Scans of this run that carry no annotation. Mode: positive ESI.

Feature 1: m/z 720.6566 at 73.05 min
Mz = [703.8034, 702.7173, 701.5793, 661.6448, 608.7720, 590.8408, 579.6990, 371.4039, 370.3411, 369.3633, 353.3090, 352.4058, 351.3538, 183.9555];
I = [675, 522, 56, 42, 135, 93, 56, 494, 1000, 471, 207, 66, 74, 860];

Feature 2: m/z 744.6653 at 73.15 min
Mz = [603.5319, 184.0735, 95.0858];
I = [192, 1000, 44];

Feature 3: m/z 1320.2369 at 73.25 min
Mz = [1303.4620, 1302.6115, 1284.4156, 1274.6431, 1260.7783, 1232.5210, 737.7961, 736.7980, 722.7601, 710.8113, 709.8060, 708.8322, 681.7277, 680.7278];
I = [172, 256, 148, 85, 118, 113, 900, 1000, 122, 91, 584, 579, 349, 252];

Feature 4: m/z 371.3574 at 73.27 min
Mz = [371.3581, 261.2491, 260.2455, 258.2303, 244.2145, 216.1827, 204.1839, 162.1356, 161.1326, 150.1360, 148.1203, 147.1170, 135.1170, 109.1011];
I = [1000, 14, 29, 16, 20, 24, 14, 15, 20, 13, 28, 26, 14, 14];

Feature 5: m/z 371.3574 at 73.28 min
Mz = [288.2978, 274.2727, 260.2532, 259.2483, 258.2266, 245.2118, 244.2238, 243.2022, 234.2168, 230.1886, 216.1667, 204.1656, 203.1534, 162.1163];
I = [554, 524, 826, 456, 615, 390, 1000, 436, 323, 380, 518, 429, 334, 359];

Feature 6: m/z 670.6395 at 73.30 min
Mz = [658.8971, 653.5906, 652.8026, 616.6000, 612.4858, 607.6416, 553.7274, 552.7495, 539.6817, 532.5766, 425.4513, 371.3907, 369.4102, 303.3051];
I = [110, 363, 777, 115, 101, 130, 1000, 136, 103, 155, 118, 741, 316, 94];

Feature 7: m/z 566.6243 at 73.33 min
Mz = [412.5558, 356.4708, 328.4580];
I = [77, 147, 1000];

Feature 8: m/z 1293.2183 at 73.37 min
Mz = [1275.4131, 1259.5088, 1257.5886, 1256.5876, 1234.6013, 1233.5227, 1205.1874, 1121.4583, 1060.0326, 1041.8953, 682.7519, 681.7029, 666.7528, 605.8067];
I = [1000, 200, 415, 390, 190, 217, 202, 268, 293, 279, 280, 211, 724, 208];

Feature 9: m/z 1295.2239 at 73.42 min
Mz = [1295.2429, 1278.4908, 1277.5659, 1265.1501, 1263.3647, 1260.3629, 1235.3765, 1207.4220, 1199.7579, 1107.3021, 1086.0693, 1061.0413, 1043.0524, 1041.5486];
I = [1000, 55, 230, 54, 42, 65, 64, 59, 48, 79, 49, 49, 49, 42];

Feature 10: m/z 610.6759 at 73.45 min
Mz = [592.0191, 353.6822, 352.6917];
I = [1000, 146, 106];

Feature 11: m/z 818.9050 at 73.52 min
Mz = [818.9062, 801.8992, 800.8964, 591.6641, 590.6602, 566.6234, 563.6323, 562.6290, 548.6137, 535.6010, 534.5981, 507.5696, 506.5664, 296.3315];
I = [1000, 101, 170, 51, 127, 31, 131, 350, 28, 42, 123, 43, 133, 61];

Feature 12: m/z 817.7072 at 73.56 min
Mz = [801.0135, 799.8812, 186.0325, 185.0332, 184.0039];
I = [359, 267, 78, 195, 1000];

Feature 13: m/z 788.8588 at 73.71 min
Mz = [771.9390, 770.8767, 552.8203, 185.0459, 184.0443];
I = [199, 182, 42, 80, 1000];

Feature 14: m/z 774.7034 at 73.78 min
Mz = [757.7827, 756.7940, 371.3776, 370.3644, 369.3876, 183.9694];
I = [316, 206, 433, 1000, 435, 482];

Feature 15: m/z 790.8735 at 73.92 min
Mz = [790.8744, 186.0780, 185.0770, 184.0734];
I = [408, 46, 107, 1000];

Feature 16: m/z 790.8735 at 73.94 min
Mz = [773.9329, 772.9286, 755.6627, 748.1791, 731.7358, 730.6997, 649.7495, 605.7336, 547.6351, 535.6122, 534.7571, 185.0709, 184.0112];
I = [1000, 756, 70, 45, 75, 55, 57, 242, 45, 99, 114, 72, 650];

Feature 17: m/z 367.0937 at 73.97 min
Mz = [349.3157, 349.2892, 331.2654, 263.8400, 161.1333, 159.1156, 154.0902, 153.8340, 151.1478, 144.8600, 131.0820, 109.1003, 97.1009];
I = [637, 692, 660, 534, 609, 1000, 656, 410, 463, 449, 459, 507, 658];

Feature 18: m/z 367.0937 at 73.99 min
Mz = [350.3180, 349.4224, 348.6700, 340.0282, 331.3667, 309.0734, 307.2934];
I = [67, 323, 75, 415, 64, 1000, 97];

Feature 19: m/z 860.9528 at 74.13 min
Mz = [844.0589, 843.4096, 842.4573];
I = [1000, 395, 111];

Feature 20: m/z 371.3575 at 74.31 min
Mz = [371.3581, 352.3919, 338.3123, 265.7381, 260.2456, 244.2159, 219.8131, 217.1847, 195.0354, 176.1497, 162.1360, 147.1160, 135.1153, 95.0846];
I = [1000, 12, 6, 7, 8, 11, 5, 6, 8, 6, 9, 8, 6, 6];

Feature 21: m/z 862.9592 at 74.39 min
Mz = [845.9074, 844.7897, 844.0485, 804.6832, 590.5709, 563.7191];
I = [1000, 220, 95, 150, 41, 59];

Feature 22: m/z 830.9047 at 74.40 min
Mz = [185.0768, 184.0734];
I = [75, 1000];

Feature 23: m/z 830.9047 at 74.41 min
Mz = [814.0576, 812.9575, 803.2037, 796.1691, 795.1982, 772.9128, 771.7153, 770.8583, 728.9318, 689.8900, 546.6328, 463.5319, 185.0319, 183.9941];
I = [535, 1000, 62, 129, 94, 129, 151, 68, 59, 553, 58, 452, 100, 907];

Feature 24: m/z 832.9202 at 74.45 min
Mz = [814.9135, 691.9134, 464.3527, 463.3613, 185.0779, 184.0735];
I = [56, 45, 50, 43, 75, 1000];

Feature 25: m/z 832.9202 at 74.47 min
Mz = [815.9671, 815.1264, 814.4132, 797.8228, 774.7748, 773.7839, 772.6766, 691.2941, 561.5997, 535.5309, 464.4633, 463.4326, 356.2198, 184.0092];
I = [1000, 762, 194, 123, 152, 428, 156, 126, 213, 197, 134, 224, 135, 146];

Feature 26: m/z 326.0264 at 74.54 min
Mz = [309.2964, 308.2579, 307.3320, 289.3056, 284.2524, 282.2768, 281.2386, 280.2518, 269.2656, 267.0397, 266.0411, 265.1577, 227.2787, 170.0719];
I = [307, 808, 207, 101, 62, 182, 71, 120, 99, 478, 1000, 63, 54, 65];

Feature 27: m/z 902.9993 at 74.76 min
Mz = [886.0118, 884.9697, 603.6396];
I = [1000, 317, 110];

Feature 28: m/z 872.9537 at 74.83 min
Mz = [864.3430, 856.1286, 855.0202, 838.0803, 814.8364, 813.8248, 812.9726, 730.3038, 687.6882, 636.8922, 599.6282, 575.6492, 536.6418, 184.0713];
I = [126, 1000, 781, 276, 235, 231, 118, 76, 79, 543, 90, 76, 96, 181];

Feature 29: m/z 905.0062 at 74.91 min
Mz = [904.9987, 888.0605, 887.3224, 886.4386, 845.3874, 844.3999, 631.6951, 605.7352, 603.7821, 579.6808, 577.6496];
I = [478, 1000, 550, 147, 121, 43, 49, 101, 67, 42, 41];

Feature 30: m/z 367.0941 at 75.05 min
Mz = [349.2789, 292.7528, 271.2438, 237.1981, 215.1059, 185.0415, 168.9668, 133.0979, 129.0936, 111.1173, 104.0770];
I = [780, 742, 974, 1000, 666, 728, 803, 953, 748, 944, 724];

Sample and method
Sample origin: Homo sapiens
Instrument: LTQ Orbitrap Velos
Treatment: icMERS-CoV infection
Time: 24 h
Method: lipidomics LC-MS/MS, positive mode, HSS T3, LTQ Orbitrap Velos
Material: primary lung fibroblasts
Data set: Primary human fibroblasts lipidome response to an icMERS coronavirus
